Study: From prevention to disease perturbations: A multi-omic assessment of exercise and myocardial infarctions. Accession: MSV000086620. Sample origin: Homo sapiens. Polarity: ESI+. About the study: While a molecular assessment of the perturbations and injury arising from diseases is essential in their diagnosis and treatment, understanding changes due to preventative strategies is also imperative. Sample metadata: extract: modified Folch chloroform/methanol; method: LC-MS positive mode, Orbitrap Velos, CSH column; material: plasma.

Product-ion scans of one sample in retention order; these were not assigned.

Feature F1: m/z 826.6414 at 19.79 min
  767.554[100%]
  768.576[39%]
  183.983[24%]
  464.442[20%]
  790.649[16%]
  462.309[12%]
  808.548[9%]
  766.609[8%]
  794.677[8%]
  528.299[7%]
  552.369[6%]
  627.381[6%]
  807.619[6%]
  795.856[5%]
  309.166[5%]
  463.349[5%]
  783.568[5%]
  725.488[5%]
  744.720[5%]
  764.689[4%]
  770.472[4%]
  765.700[4%]

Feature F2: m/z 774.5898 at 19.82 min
  184.052[100%]
  185.057[27%]
  650.615[22%]
  186.049[10%]
  390.253[6%]
  731.557[5%]
  756.558[4%]
  715.591[3%]
  649.625[2%]
  730.599[2%]
  385.238[2%]

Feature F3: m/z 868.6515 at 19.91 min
  184.074[100%]
  490.363[8%]
  854.554[7%]
  173.937[6%]
  513.975[6%]
  504.227[6%]
  243.966[6%]
  233.129[6%]
  183.037[6%]
  769.556[6%]
  447.953[6%]
  146.967[5%]
  369.677[5%]
  504.177[5%]
  95.019[5%]
  280.255[5%]

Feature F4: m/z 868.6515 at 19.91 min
  810.625[100%]
  868.656[20%]
  809.533[8%]
  808.851[3%]
  490.396[2%]
  184.069[2%]

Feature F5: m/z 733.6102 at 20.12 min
  184.059[100%]
  185.031[17%]
  714.631[14%]
  715.633[4%]

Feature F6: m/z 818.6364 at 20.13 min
  760.613[100%]
  184.053[22%]
  759.579[20%]
  758.620[7%]

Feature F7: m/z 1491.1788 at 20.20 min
  943.659[100%]
  760.597[83%]
  731.613[54%]
  774.634[10%]
  944.618[6%]
  761.555[4%]
  745.606[3%]
  732.598[3%]
  713.694[2%]

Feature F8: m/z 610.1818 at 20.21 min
  355.070[100%]
  221.085[35%]
  281.051[24%]
  400.985[17%]
  285.010[17%]
  266.999[16%]
  149.045[12%]
  415.037[11%]
  299.062[10%]
  147.066[7%]
  239.095[6%]
  326.966[4%]
  418.996[3%]
  344.977[3%]
  489.056[2%]

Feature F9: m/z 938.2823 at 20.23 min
  355.070[100%]
  237.079[77%]
  341.018[63%]
  281.051[38%]
  285.010[35%]
  266.999[30%]
  359.028[24%]
  299.062[18%]
  149.045[16%]
  223.063[13%]
  225.042[13%]
  221.085[12%]
  429.089[10%]
  207.032[8%]
  415.041[7%]
  371.105[4%]
  147.065[4%]
  207.069[4%]
  601.941[4%]
  367.347[4%]
  246.252[4%]
  326.967[4%]

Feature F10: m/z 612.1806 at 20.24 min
  357.061[100%]
  355.193[71%]
  356.193[57%]
  579.148[10%]
  373.114[6%]
  281.093[5%]
  221.127[5%]
  595.183[4%]
  283.056[4%]
  371.126[3%]
  372.099[3%]
  282.099[3%]
  357.672[3%]
  223.102[3%]
  267.051[2%]
  222.107[2%]

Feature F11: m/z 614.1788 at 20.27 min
  357.057[100%]
  359.014[68%]
  358.043[52%]
  356.077[29%]
  355.067[20%]
  580.976[14%]
  283.003[7%]
  373.044[6%]
  597.067[5%]
  375.035[4%]
  223.065[4%]
  221.060[3%]
  285.057[2%]
  374.040[2%]

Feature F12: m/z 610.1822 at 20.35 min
  355.070[100%]
  221.084[34%]
  281.051[24%]
  400.985[17%]
  266.999[16%]
  285.010[16%]
  149.045[12%]
  415.037[11%]
  299.062[10%]
  147.066[7%]
  239.095[6%]
  326.966[3%]
  344.977[3%]
  418.995[3%]
  489.056[2%]

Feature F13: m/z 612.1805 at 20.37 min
  357.025[100%]
  355.057[58%]
  356.069[35%]
  579.060[9%]
  373.100[5%]
  280.996[5%]
  595.050[5%]
  221.090[4%]
  283.138[4%]
  357.754[3%]
  371.082[3%]
  372.113[2%]
  282.076[2%]

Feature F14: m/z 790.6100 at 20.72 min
  184.073[100%]
  186.078[44%]
  185.077[41%]
  187.081[10%]
  125.000[4%]

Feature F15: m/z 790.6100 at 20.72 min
  184.034[100%]
  186.049[43%]
  185.067[41%]
  187.077[11%]

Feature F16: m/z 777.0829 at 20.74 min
  184.036[100%]
  184.967[35%]
  390.360[16%]
  652.496[13%]
  758.576[12%]
  185.964[11%]
  418.369[6%]
  387.329[5%]
  416.304[4%]
  364.233[2%]
  512.265[2%]

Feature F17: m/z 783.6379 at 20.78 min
  184.031[100%]
  724.530[30%]
  765.597[13%]
  600.633[3%]
  185.035[3%]

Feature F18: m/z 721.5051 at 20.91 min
  184.073[100%]
  185.077[23%]
  186.078[14%]
  280.300[6%]
  281.302[4%]
  187.081[3%]
  124.999[2%]

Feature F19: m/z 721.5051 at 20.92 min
  184.049[100%]
  185.077[23%]
  597.661[15%]
  596.581[9%]
  186.024[8%]
  480.501[5%]
  663.516[4%]
  703.725[3%]
  479.412[3%]
  575.631[2%]

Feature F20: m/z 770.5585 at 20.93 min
  184.073[100%]
  146.982[71%]
  587.501[46%]
  565.518[37%]
  711.491[17%]
  629.541[6%]
  185.076[6%]
  342.309[4%]
  341.303[4%]
  441.237[3%]
  95.085[2%]

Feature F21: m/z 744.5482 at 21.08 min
  603.572[100%]
  184.054[64%]
  604.388[49%]
  727.553[4%]
  504.360[3%]

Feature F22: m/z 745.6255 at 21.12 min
  184.121[100%]
  604.604[33%]
  605.541[15%]
  184.988[10%]
  727.691[7%]
  603.773[5%]
  728.659[4%]
  505.383[3%]

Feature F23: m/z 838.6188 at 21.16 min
  184.052[100%]
  184.983[16%]
  778.551[11%]
  185.999[3%]
  777.543[2%]

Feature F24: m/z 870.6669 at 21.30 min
  184.073[100%]
  528.349[8%]
  579.062[7%]
  459.139[6%]
  627.461[6%]
  671.157[6%]
  653.953[6%]
  202.134[6%]
  358.760[6%]
  431.337[5%]
  180.068[5%]
  283.084[5%]
  742.383[5%]
  169.209[5%]

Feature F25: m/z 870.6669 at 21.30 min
  812.692[100%]
  811.670[19%]
  810.687[6%]
  834.753[5%]
  528.426[5%]
  852.848[4%]
  852.138[3%]
  490.429[3%]
  184.119[3%]
  835.723[3%]
  687.627[3%]
  307.137[3%]

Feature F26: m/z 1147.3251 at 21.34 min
  1113.364[100%]
  355.005[56%]
  1112.624[38%]
  429.068[16%]
  503.184[15%]
  800.376[13%]
  561.534[13%]
  356.164[12%]
  283.091[11%]
  652.162[11%]
  743.007[10%]
  430.130[9%]
  341.193[8%]
  533.342[8%]
  1090.752[7%]
  416.803[6%]
  873.033[6%]
  703.721[6%]
  282.021[5%]
  895.090[4%]
  520.132[4%]
  521.052[4%]

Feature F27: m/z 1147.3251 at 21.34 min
  1112.361[100%]
  429.121[63%]
  1111.711[41%]
  1096.226[35%]
  355.030[30%]
  340.924[29%]
  430.085[26%]
  371.049[22%]
  519.142[22%]
  1045.724[19%]
  1115.573[16%]
  1128.847[15%]
  445.181[14%]
  503.103[13%]
  1110.821[13%]
  356.128[12%]
  813.770[12%]
  1087.885[11%]
  846.445[11%]
  652.115[10%]
  848.695[10%]
  325.042[7%]

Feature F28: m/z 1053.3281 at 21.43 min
  1035.859[100%]
  969.563[91%]
  1004.684[78%]
  1017.871[68%]
  796.873[58%]
  834.514[56%]
  797.787[52%]
  842.763[47%]
  705.446[43%]
  1025.939[41%]
  971.354[37%]
  966.066[37%]
  888.433[35%]
  938.479[33%]
  1037.775[30%]
  852.460[29%]
  944.606[28%]
  503.462[26%]
  860.584[25%]
  1036.892[25%]
  992.452[17%]

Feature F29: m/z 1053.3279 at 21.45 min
  1035.788[100%]
  818.750[62%]
  971.634[53%]
  993.649[52%]
  965.002[45%]
  855.636[34%]
  895.845[33%]
  1034.729[25%]
  966.559[25%]
  1026.489[24%]
  963.374[23%]
  995.648[23%]
  815.267[22%]
  761.642[22%]
  329.223[21%]
  771.811[20%]
  816.961[20%]
  868.792[20%]
  490.268[19%]
  870.764[18%]
  978.513[17%]
  894.711[17%]

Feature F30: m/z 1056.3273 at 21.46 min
  997.843[100%]
  997.028[58%]
  548.901[56%]
  819.402[52%]
  870.361[49%]
  820.867[46%]
  995.113[41%]
  650.192[40%]
  1038.575[37%]
  354.815[35%]
  998.551[31%]
  974.480[30%]
  617.471[28%]
  909.572[27%]
  703.353[27%]
  968.237[26%]
  895.520[26%]
  904.292[24%]
  868.637[24%]
  794.543[24%]
  1026.929[21%]
  901.786[21%]

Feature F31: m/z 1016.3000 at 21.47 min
  967.014[100%]
  431.136[41%]
  505.066[34%]
  981.285[26%]
  429.033[21%]
  430.018[20%]
  357.125[19%]
  506.135[18%]
  355.037[16%]
  503.048[15%]
  432.157[15%]
  281.031[14%]
  283.056[14%]
  965.516[13%]
  504.082[13%]
  356.050[13%]
  433.095[10%]
  507.044[9%]
  447.128[9%]
  282.092[9%]
  371.155[7%]
  980.630[7%]

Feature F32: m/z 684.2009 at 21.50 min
  341.018[100%]
  355.070[49%]
  221.085[45%]
  359.029[42%]
  342.018[25%]
  149.045[24%]
  429.089[23%]
  225.043[21%]
  281.051[20%]
  400.985[15%]
  147.066[15%]
  207.033[14%]
  285.010[14%]
  356.071[13%]
  266.999[13%]
  360.029[11%]
  239.095[8%]
  430.090[8%]
  299.062[8%]
  222.085[6%]
  223.064[6%]
  475.004[5%]

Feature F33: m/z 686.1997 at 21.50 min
  343.016[100%]
  341.018[91%]
  221.084[59%]
  342.018[52%]
  357.068[49%]
  355.070[43%]
  361.026[41%]
  149.045[40%]
  359.029[40%]
  431.087[30%]
  225.043[27%]
  356.071[25%]
  360.029[23%]
  147.066[22%]
  281.051[21%]
  207.032[20%]
  402.983[19%]
  223.080[19%]
  429.089[16%]
  222.085[16%]
  285.010[15%]
  266.999[15%]

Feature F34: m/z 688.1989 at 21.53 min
  431.099[100%]
  432.071[76%]
  433.039[60%]
  430.138[43%]
  429.125[20%]
  357.081[20%]
  343.003[14%]
  358.079[13%]
  356.079[11%]
  359.069[9%]
  342.049[8%]
  355.067[8%]
  344.023[7%]
  345.006[5%]
  341.028[5%]
  447.130[3%]
  448.206[2%]
  221.071[2%]
  223.152[2%]
  360.997[2%]
  222.111[2%]

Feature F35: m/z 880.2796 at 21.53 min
  237.079[100%]
  238.080[25%]
  239.076[21%]
  163.061[5%]
  311.098[5%]
  207.069[3%]
  223.064[3%]

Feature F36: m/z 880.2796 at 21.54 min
  831.175[100%]
  237.016[13%]
  830.083[12%]
  238.024[4%]
  609.102[4%]
  239.036[3%]

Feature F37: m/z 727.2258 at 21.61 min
  683.510[100%]
  710.571[33%]
  684.455[24%]
  667.452[23%]
  546.645[19%]
  682.628[17%]
  585.559[17%]
  563.529[15%]
  564.646[14%]
  709.677[12%]
  586.600[12%]
  364.342[9%]
  439.415[9%]
  548.691[7%]
  602.577[7%]
  391.274[7%]
  668.734[6%]
  392.198[6%]
  691.667[6%]
  698.486[6%]
  414.248[6%]
  354.946[5%]

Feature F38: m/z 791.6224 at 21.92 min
  184.073[100%]
  185.077[32%]
  186.077[24%]
  125.000[4%]
  187.081[3%]

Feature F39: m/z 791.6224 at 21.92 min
  184.045[100%]
  185.015[31%]
  186.024[20%]
  761.986[2%]
  187.070[2%]

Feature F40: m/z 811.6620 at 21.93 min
  184.147[100%]
  752.656[29%]
  793.812[16%]
  751.827[14%]
  794.736[10%]
  753.562[8%]
  184.965[7%]
  628.622[7%]
  795.689[2%]
  627.661[2%]

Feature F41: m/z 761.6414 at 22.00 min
  184.056[100%]
  184.970[17%]
  742.608[16%]
  743.617[3%]

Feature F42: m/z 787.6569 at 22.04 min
  184.068[100%]
  769.661[26%]
  185.058[22%]
  186.018[9%]

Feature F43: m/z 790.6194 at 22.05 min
  184.035[100%]
  185.057[27%]
  186.106[9%]
  760.617[4%]
  666.615[4%]
  731.572[3%]
  768.706[3%]

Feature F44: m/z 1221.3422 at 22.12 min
  1187.320[100%]
  817.669[75%]
  830.594[56%]
  785.715[49%]
  355.212[47%]
  908.526[45%]
  1186.397[42%]
  811.835[32%]
  429.212[29%]
  430.084[27%]
  1205.494[24%]
  781.815[20%]
  909.451[20%]
  281.170[19%]
  1177.855[19%]
  505.194[17%]
  445.036[16%]
  1161.869[16%]
  788.314[15%]
  808.093[15%]
  948.546[15%]
  921.130[14%]

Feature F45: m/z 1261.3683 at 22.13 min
  1174.033[100%]
  834.679[34%]
  807.377[23%]
  827.795[21%]
  1243.999[20%]
  845.581[18%]
  1135.685[15%]
  774.515[15%]
  822.671[11%]
  1023.847[11%]
  837.830[10%]
  892.222[10%]
  554.529[10%]
  833.762[9%]
  965.265[9%]
  835.846[8%]
  1140.090[8%]
  1100.006[8%]
  788.568[8%]
  669.037[8%]
  851.741[7%]
  1011.822[7%]

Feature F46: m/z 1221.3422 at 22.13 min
  1186.163[100%]
  785.578[24%]
  1184.450[23%]
  430.046[23%]
  919.972[21%]
  281.078[19%]
  372.164[16%]
  1169.972[15%]
  341.003[15%]
  1185.207[15%]
  762.847[14%]
  503.016[14%]
  356.011[13%]
  355.071[13%]
  504.086[11%]
  823.390[10%]
  429.055[10%]
  577.119[9%]
  445.170[9%]
  786.830[9%]
  1040.911[7%]
  815.712[7%]

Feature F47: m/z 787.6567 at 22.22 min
  184.051[100%]
  769.663[14%]
  185.014[12%]
  186.009[4%]
  663.619[2%]

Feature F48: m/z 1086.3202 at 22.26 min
  1038.386[100%]
  1052.377[85%]
  1037.335[35%]
  355.102[32%]
  1028.887[31%]
  504.129[26%]
  1031.978[23%]
  503.031[23%]
  807.435[22%]
  430.269[20%]
  535.009[16%]
  834.183[14%]
  1068.613[13%]
  1027.666[13%]
  371.105[13%]
  834.791[11%]
  281.039[11%]
  416.164[11%]
  1070.199[10%]
  1071.799[10%]
  356.052[9%]
  341.909[8%]

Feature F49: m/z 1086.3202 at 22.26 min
  1037.138[100%]
  355.229[44%]
  429.139[24%]
  503.063[21%]
  1058.684[15%]
  1068.951[15%]
  1000.934[14%]
  445.249[13%]
  325.093[12%]
  1035.527[11%]
  814.789[10%]
  1051.206[8%]
  982.101[8%]
  502.011[8%]
  990.771[8%]
  823.532[7%]
  284.972[7%]
  414.978[6%]
  681.238[6%]
  1028.694[6%]
  807.603[6%]
  970.926[6%]

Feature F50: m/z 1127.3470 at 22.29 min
  1110.944[100%]
  1076.928[61%]
  683.056[40%]
  499.358[38%]
  839.712[32%]
  981.908[23%]
  1092.642[23%]
  1069.795[23%]
  1051.373[19%]
  624.511[19%]
  894.820[18%]
  965.972[17%]
  1055.239[17%]
  1068.319[16%]
  542.376[16%]
  1075.665[15%]
  1078.381[14%]
  918.630[12%]
  500.261[10%]
  1074.937[7%]
  1014.626[7%]

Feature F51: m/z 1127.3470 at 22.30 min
  1077.078[100%]
  1118.386[74%]
  1108.782[61%]
  1066.938[57%]
  1039.180[55%]
  810.811[46%]
  1093.863[46%]
  1067.762[45%]
  1109.636[42%]
  1078.828[35%]
  1089.668[33%]
  1075.116[31%]
  498.316[29%]
  1091.643[23%]
  1058.969[23%]
  613.008[20%]
  1111.391[19%]
  609.148[18%]
  535.740[17%]
  978.100[16%]
  464.454[15%]
  877.372[15%]

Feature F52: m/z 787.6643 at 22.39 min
  184.041[100%]
  663.639[12%]
  769.777[12%]
  185.023[8%]
  641.696[3%]
  728.675[3%]
  186.081[3%]

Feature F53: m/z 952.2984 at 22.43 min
  903.274[100%]
  237.138[17%]
  902.348[11%]
  681.200[8%]
  607.146[4%]
  903.962[3%]
  311.148[2%]

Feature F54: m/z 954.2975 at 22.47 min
  237.079[100%]
  238.080[25%]
  239.076[18%]
  311.098[5%]
  223.064[5%]
  207.068[4%]
  163.060[4%]

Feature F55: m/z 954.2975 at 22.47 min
  905.281[100%]
  904.335[34%]
  237.075[13%]
  683.249[4%]
  238.103[4%]
  903.148[3%]
  239.091[2%]
  682.255[2%]

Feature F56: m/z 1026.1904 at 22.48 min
  993.111[100%]
  905.023[31%]
  992.428[16%]
  1008.985[15%]
  830.991[4%]
  816.943[3%]
  904.409[3%]

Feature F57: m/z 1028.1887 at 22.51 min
  995.117[100%]
  994.251[39%]
  907.088[26%]
  1011.135[14%]
  906.145[11%]
  1010.158[9%]
  993.515[6%]
  905.066[3%]
  833.041[2%]
  819.025[2%]

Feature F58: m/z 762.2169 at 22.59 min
  506.144[100%]
  505.163[92%]
  281.095[76%]
  283.062[76%]
  282.094[66%]
  431.130[54%]
  507.105[48%]
  504.170[47%]
  432.092[39%]
  430.163[33%]
  284.058[32%]
  433.083[18%]
  429.127[18%]
  357.090[17%]
  503.156[17%]
  343.040[16%]
  638.630[15%]
  301.066[15%]
  299.058[13%]
  356.119[11%]
  341.065[10%]
  300.069[10%]

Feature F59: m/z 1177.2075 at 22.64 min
  1143.088[100%]
  1041.077[48%]
  1129.087[41%]
  967.067[17%]
  1145.205[14%]
  1040.286[14%]
  1055.291[11%]
  1160.989[9%]
  1128.280[9%]
  1071.085[8%]
  952.971[7%]
  966.111[6%]
  1054.600[6%]
  745.098[4%]
  1039.311[3%]
  818.239[3%]
  1144.239[3%]
  1141.345[2%]
  878.859[2%]
  864.840[2%]
  790.884[2%]
  1070.086[2%]

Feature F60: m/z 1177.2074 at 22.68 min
  1142.102[100%]
  1040.085[52%]
  1128.111[37%]
  1054.047[18%]
  1160.123[12%]
  1070.208[11%]
  966.167[11%]
  1144.177[10%]
  952.074[9%]
  1140.893[7%]
  1039.144[7%]
  1143.454[6%]
  1127.034[5%]
  964.994[4%]
  1052.911[4%]
  878.040[4%]
  1145.964[4%]
  951.039[3%]
  1158.734[3%]
  1069.582[3%]
  804.049[2%]
  892.055[2%]

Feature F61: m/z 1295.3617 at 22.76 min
  1261.105[100%]
  503.149[34%]
  1259.744[26%]
  355.031[25%]
  1278.944[18%]
  852.586[16%]
  1241.950[15%]
  882.838[15%]
  431.144[14%]
  1257.859[13%]
  1211.605[13%]
  848.948[12%]
  870.498[12%]
  824.668[11%]
  326.955[11%]
  341.071[11%]
  1076.076[11%]
  873.667[10%]
  429.248[10%]
  414.257[10%]
  352.878[10%]
  836.292[9%]

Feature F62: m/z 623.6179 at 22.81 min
  565.670[100%]
  605.673[43%]
  300.248[36%]
  563.533[23%]
  282.261[22%]
  604.725[21%]
  264.302[19%]
  340.370[17%]
  567.435[15%]
  265.213[13%]
  301.317[10%]
  614.876[10%]
  283.321[9%]
  535.043[6%]
  587.788[5%]
  606.675[4%]
  266.297[4%]
  337.251[3%]
  586.651[3%]
  564.586[3%]
  236.260[3%]
  511.424[3%]

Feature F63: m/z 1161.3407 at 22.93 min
  1113.131[100%]
  1126.918[37%]
  431.132[27%]
  429.174[25%]
  430.060[23%]
  357.003[15%]
  356.186[15%]
  355.017[14%]
  889.514[14%]
  903.941[13%]
  504.136[12%]
  1132.547[9%]
  340.819[9%]
  578.518[9%]
  1097.393[8%]
  445.079[8%]
  549.189[8%]
  267.070[8%]
  299.119[7%]
  1109.525[6%]
  1111.269[6%]
  342.942[6%]
